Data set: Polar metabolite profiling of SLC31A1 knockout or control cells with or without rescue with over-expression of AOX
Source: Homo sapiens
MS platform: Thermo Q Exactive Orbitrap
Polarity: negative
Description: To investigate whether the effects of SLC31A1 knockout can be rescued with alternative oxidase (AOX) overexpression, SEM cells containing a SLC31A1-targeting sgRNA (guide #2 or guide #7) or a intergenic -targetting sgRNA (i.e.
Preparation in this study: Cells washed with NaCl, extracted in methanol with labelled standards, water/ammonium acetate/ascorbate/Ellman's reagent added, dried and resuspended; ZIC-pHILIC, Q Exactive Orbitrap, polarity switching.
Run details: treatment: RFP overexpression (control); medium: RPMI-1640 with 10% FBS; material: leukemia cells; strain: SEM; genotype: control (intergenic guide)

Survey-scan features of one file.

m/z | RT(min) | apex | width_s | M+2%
222.981 | 7.81 | 1.0e5 | 9 | -
562.066 | 7.81 | 7.9e4 | 4 | -
229.083 | 7.81 | 7.3e4 | 6 | -
231.032 | 7.81 | 7.3e4 | 4 | -
349.059 | 7.81 | 7.1e4 | 33 | -
313.034 | 7.81 | 6.6e4 | 11 | -
291.053 | 7.83 | 7.3e5 | 12 | -
446.991 | 7.83 | 5.1e5 | 6 | -
515.035 | 7.83 | 2.7e5 | 7 | -
370.017 | 7.83 | 2.1e5 | 9 | -
395.045 | 7.83 | 6.7e4 | 19 | -
187.042 | 7.84 | 7.4e4 | 6 | -
201.052 | 7.86 | 6.8e5 | 12 | -
105.008 | 7.86 | 4.4e5 | 13 | -
103.000 | 7.86 | 3.7e5 | 7 | -
356.056 | 7.86 | 3.2e5 | 18 | -
220.984 | 7.86 | 2.3e5 | 9 | -
353.037 | 7.86 | 2.0e5 | 13 | -
290.057 | 7.86 | 1.8e5 | 10 | -
423.078 | 7.86 | 1.4e5 | 4 | -
264.061 | 7.86 | 1.4e5 | 4 | -
144.002 | 7.86 | 1.4e5 | 13 | -
447.993 | 7.86 | 1.3e5 | 9 | -
365.014 | 7.86 | 1.3e5 | 12 | -
383.084 | 7.86 | 1.1e5 | 9 | -
292.056 | 7.86 | 9.8e4 | 3 | -
394.009 | 7.86 | 8.9e4 | 15 | -
397.009 | 7.86 | 8.6e4 | 17 | -
355.035 | 7.86 | 8.2e4 | 6 | -
535.054 | 7.86 | 7.8e4 | 9 | -
370.064 | 7.86 | 7.4e4 | 4 | -
315.050 | 7.86 | 6.8e4 | 4 | -
418.996 | 7.88 | 2.6e5 | 10 | -
449.008 | 7.88 | 8.0e4 | 6 | -
185.009 | 7.89 | 1.0e6 | 18 | -
338.078 | 7.89 | 5.4e5 | 9 | -
487.040 | 7.89 | 5.1e5 | 5 | -
354.069 | 7.89 | 4.7e5 | 10 | -
369.085 | 7.89 | 3.9e5 | 7 | -
211.001 | 7.89 | 3.7e5 | 12 | -
351.056 | 7.89 | 2.5e5 | 7 | -
293.069 | 7.89 | 2.5e5 | 6 | -
103.031 | 7.89 | 2.5e5 | 15 | -
371.030 | 7.89 | 2.3e5 | 7 | -
102.975 | 7.89 | 2.2e5 | 12 | -
250.029 | 7.89 | 2.0e5 | 4 | -
230.067 | 7.89 | 1.7e5 | 7 | -
73.029 | 7.89 | 1.7e5 | 23 | -
448.079 | 7.89 | 1.3e5 | 4 | -
368.090 | 7.89 | 1.2e5 | 4 | -
321.064 | 7.89 | 1.2e5 | 4 | -
287.040 | 7.89 | 1.2e5 | 4 | -
242.177 | 7.89 | 1.1e5 | 4 | -
388.088 | 7.89 | 9.1e4 | 3 | -
343.069 | 7.89 | 9.0e4 | 4 | -
411.071 | 7.89 | 8.2e4 | 6 | -
367.031 | 7.89 | 7.6e4 | 6 | -
469.084 | 7.89 | 7.3e4 | 4 | -
420.087 | 7.89 | 6.9e4 | 27 | -
263.058 | 7.91 | 9.5e5 | 10 | -
219.051 | 7.91 | 8.3e5 | 16 | -
359.084 | 7.91 | 1.8e5 | 9 | -
319.078 | 7.91 | 1.4e5 | 10 | -
325.059 | 7.91 | 1.2e5 | 4 | -
248.047 | 7.91 | 1.2e5 | 6 | -
277.944 | 7.91 | 9.6e4 | 4 | -
320.998 | 7.93 | 1.1e6 | 10 | -
71.014 | 7.94 | 1.4e6 | 10 | -
321.047 | 7.94 | 8.3e5 | 20 | -
350.976 | 7.94 | 7.9e5 | 4 | -
155.000 | 7.94 | 7.5e5 | 6 | -
229.987 | 7.94 | 7.0e5 | 4 | -
189.041 | 7.94 | 6.4e5 | 10 | -
249.042 | 7.94 | 5.0e5 | 7 | -
276.988 | 7.94 | 3.9e5 | 4 | -
376.051 | 7.94 | 3.5e5 | 26 | -
133.014 | 7.94 | 3.1e5 | 35 | -
362.994 | 7.94 | 2.8e5 | 4 | -
381.049 | 7.94 | 2.3e5 | 4 | -
260.992 | 7.94 | 2.1e5 | 4 | -
291.072 | 7.94 | 2.1e5 | 7 | -
290.099 | 7.94 | 1.9e5 | 3 | -
263.089 | 7.94 | 1.9e5 | 4 | -
416.948 | 7.94 | 1.4e5 | 4 | -
382.982 | 7.94 | 1.4e5 | 4 | -
402.991 | 7.94 | 1.3e5 | 4 | -
247.027 | 7.94 | 1.3e5 | 7 | -
244.986 | 7.94 | 1.1e5 | 6 | -
341.075 | 7.95 | 7.4e4 | 16 | -
228.994 | 7.96 | 1.2e6 | 28 | -
316.991 | 7.96 | 6.6e5 | 12 | -
295.013 | 7.96 | 5.6e5 | 4 | -
459.045 | 7.96 | 5.2e5 | 6 | -
197.808 | 7.96 | 4.5e5 | 9 | -
323.009 | 7.96 | 4.3e5 | 7 | -
391.001 | 7.96 | 4.1e5 | 6 | -
343.035 | 7.96 | 3.8e5 | 5 | -
273.073 | 7.96 | 3.3e5 | 11 | -
377.073 | 7.96 | 3.3e5 | 15 | -
228.000 | 7.96 | 2.9e5 | 7 | -
124.988 | 7.96 | 2.9e5 | 22 | -
326.073 | 7.96 | 2.5e5 | 7 | -
192.989 | 7.96 | 2.3e5 | 7 | -
325.023 | 7.96 | 2.2e5 | 6 | -
431.051 | 7.96 | 2.2e5 | 4 | -
369.003 | 7.96 | 2.1e5 | 6 | -
342.021 | 7.96 | 2.1e5 | 9 | -
331.089 | 7.96 | 1.7e5 | 6 | -
357.069 | 7.96 | 1.4e5 | 9 | -
405.086 | 7.96 | 1.3e5 | 6 | -
222.982 | 7.96 | 1.0e5 | 6 | -
208.986 | 7.98 | 1.4e6 | 52 | -
210.983 | 7.98 | 5.1e5 | 49 | -
343.052 | 7.98 | 3.3e5 | 9 | -
381.080 | 7.98 | 2.3e5 | 10 | -
319.079 | 7.98 | 2.2e5 | 4 | -
323.026 | 7.98 | 1.8e5 | 3 | -
230.067 | 7.98 | 1.8e5 | 6 | -
377.035 | 7.98 | 1.5e5 | 24 | -
302.052 | 7.98 | 1.5e5 | 4 | -
322.002 | 7.98 | 1.5e5 | 7 | -
403.556 | 7.98 | 1.3e5 | 10 | -
311.063 | 8.00 | 1.4e6 | 9 | -
154.015 | 8.01 | 1.1e6 | 58 | -
228.010 | 8.01 | 3.6e5 | 16 | -
361.078 | 8.01 | 3.4e5 | 43 | -
315.057 | 8.01 | 2.9e5 | 6 | -
292.067 | 8.01 | 2.9e5 | 6 | -
407.084 | 8.01 | 2.0e5 | 13 | -
264.073 | 8.01 | 1.7e5 | 6 | -
319.031 | 8.01 | 1.6e5 | 4 | -
229.036 | 8.01 | 1.5e5 | 4 | -
301.057 | 8.01 | 1.2e5 | 4 | -
118.051 | 8.03 | 1.4e6 | 19 | -
226.013 | 8.03 | 1.3e6 | 9 | -
145.003 | 8.03 | 7.3e5 | 6 | -
149.046 | 8.03 | 6.2e5 | 9 | -
158.994 | 8.03 | 6.1e5 | 7 | -
244.023 | 8.03 | 1.8e5 | 4 | -
441.035 | 8.03 | 1.7e5 | 7 | -
237.125 | 8.03 | 1.4e5 | 4 | -
347.062 | 8.03 | 1.4e5 | 4 | -
387.058 | 8.03 | 1.4e5 | 7 | -
469.084 | 8.03 | 1.3e5 | 9 | -
433.061 | 8.03 | 1.3e5 | 4 | -
336.058 | 8.06 | 1.3e6 | 12 | -
317.033 | 8.06 | 6.3e5 | 15 | -
216.994 | 8.06 | 5.8e5 | 10 | -
305.016 | 8.06 | 3.6e5 | 11 | -
379.069 | 8.06 | 2.9e5 | 12 | -
316.036 | 8.06 | 2.4e5 | 13 | -
375.999 | 8.06 | 2.0e5 | 6 | -
284.055 | 8.06 | 2.0e5 | 4 | -
417.067 | 8.06 | 1.9e5 | 4 | -
469.030 | 8.06 | 1.6e5 | 9 | -
404.044 | 8.06 | 1.5e5 | 13 | -
586.993 | 8.06 | 1.4e5 | 6 | -
365.054 | 8.08 | 1.3e6 | 13 | -
288.041 | 8.08 | 5.1e5 | 11 | -
345.028 | 8.08 | 4.9e5 | 12 | -
390.037 | 8.08 | 4.8e5 | 7 | -
364.058 | 8.08 | 3.8e5 | 6 | -
371.047 | 8.08 | 3.9e5 | 7 | -
196.986 | 8.08 | 3.9e5 | 9 | -
214.013 | 8.08 | 3.1e5 | 10 | -
351.094 | 8.08 | 3.0e5 | 10 | -
322.048 | 8.08 | 2.1e5 | 21 | -
230.067 | 8.08 | 1.8e5 | 4 | -
297.023 | 8.08 | 1.7e5 | 4 | -
287.053 | 8.08 | 1.6e5 | 4 | -
401.057 | 8.08 | 1.6e5 | 9 | -
370.063 | 8.08 | 1.4e5 | 7 | -
317.051 | 8.08 | 1.4e5 | 4 | -
405.067 | 8.11 | 3.9e5 | 19 | -
379.033 | 8.11 | 3.6e5 | 12 | -
307.031 | 8.11 | 3.2e5 | 4 | -
293.040 | 8.11 | 2.8e5 | 6 | -
202.973 | 8.11 | 2.7e5 | 7 | -
395.064 | 8.11 | 2.7e5 | 12 | -
323.080 | 8.11 | 2.6e5 | 12 | -
73.029 | 8.11 | 2.6e5 | 46 | -
321.028 | 8.11 | 2.1e5 | 4 | -
141.019 | 8.11 | 2.0e5 | 6 | -
378.036 | 8.11 | 1.9e5 | 4 | -
353.091 | 8.11 | 1.5e5 | 4 | -
328.992 | 8.11 | 1.5e5 | 4 | -
349.059 | 8.11 | 1.4e5 | 22 | -
298.025 | 8.11 | 1.3e5 | 4 | -
247.995 | 8.11 | 1.2e5 | 12 | -
465.070 | 8.11 | 1.1e5 | 4 | -
100.040 | 8.13 | 4.2e5 | 12 | -
403.062 | 8.13 | 3.1e5 | 17 | -
172.025 | 8.13 | 3.1e5 | 25 | -
358.040 | 8.13 | 2.9e5 | 12 | -
344.031 | 8.13 | 2.7e5 | 9 | -
348.057 | 8.13 | 2.3e5 | 18 | -
189.041 | 8.13 | 2.2e5 | 16 | -
299.022 | 8.13 | 1.5e5 | 10 | -
361.058 | 8.13 | 1.5e5 | 4 | -
244.023 | 8.13 | 1.4e5 | 4 | -
